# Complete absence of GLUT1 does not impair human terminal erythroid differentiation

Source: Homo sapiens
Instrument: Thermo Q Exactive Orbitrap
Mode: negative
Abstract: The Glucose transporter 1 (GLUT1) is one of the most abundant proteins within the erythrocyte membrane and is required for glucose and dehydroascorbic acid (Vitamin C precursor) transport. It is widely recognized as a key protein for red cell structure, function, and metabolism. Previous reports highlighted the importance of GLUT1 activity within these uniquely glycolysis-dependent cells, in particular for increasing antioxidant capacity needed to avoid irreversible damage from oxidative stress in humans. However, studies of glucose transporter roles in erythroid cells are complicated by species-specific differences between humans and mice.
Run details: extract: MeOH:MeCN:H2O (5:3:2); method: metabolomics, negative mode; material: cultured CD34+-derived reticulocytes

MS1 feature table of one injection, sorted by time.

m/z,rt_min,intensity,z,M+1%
116.0784,1.22,1.6e3,-,-
168.9884,1.22,1.3e3,-,-
116.9581,1.23,5.3e3,-,-
111.0073,1.23,3.5e3,-,-
198.9702,1.23,2.2e3,-,-
140.9769,1.23,1.9e3,-,-
97.0392,1.23,1.8e3,-,-
206.9489,1.23,1.7e3,-,-
266.9411,1.24,2.4e3,-,-
276.9917,1.24,1.8e3,-,-
113.0594,1.24,1.5e3,-,-
231.0214,1.24,1.4e3,-,-
260.8486,1.24,2.5e3,-,-
656.1608,1.24,1.4e3,-,-
200.9686,1.24,1.3e3,-,-
184.9909,1.25,2.0e3,-,-
683.1711,1.26,1.9e3,-,-
238.9538,1.26,1.8e3,-,-
191.0188,1.27,2.0e3,-,-
114.0546,1.27,1.6e3,-,-
162.9302,1.27,1.4e3,-,-
640.1286,1.27,1.4e3,-,-
101.0593,1.28,3.8e4,-,-
150.8883,1.28,8.6e3,-,-
96.9747,1.28,2.9e3,-,-
118.9313,1.28,2.6e3,-,-
234.8719,1.28,2.6e3,-,-
214.9389,1.28,2.5e3,-,-
132.9445,1.28,2.3e3,-,-
80.9152,1.28,2.3e3,-,-
78.9173,1.28,2.1e3,-,-
216.0541,1.28,1.8e3,-,-
138.9976,1.28,1.6e3,-,-
747.1367,1.28,1.5e3,-,-
153.0909,1.28,1.4e3,-,-
174.8598,1.28,1.1e3,-,-
226.9311,1.28,1.1e3,-,-
91.0281,1.29,2.4e3,-,-
125.0958,1.29,1.7e3,-,-
120.9534,1.29,1.6e3,-,-
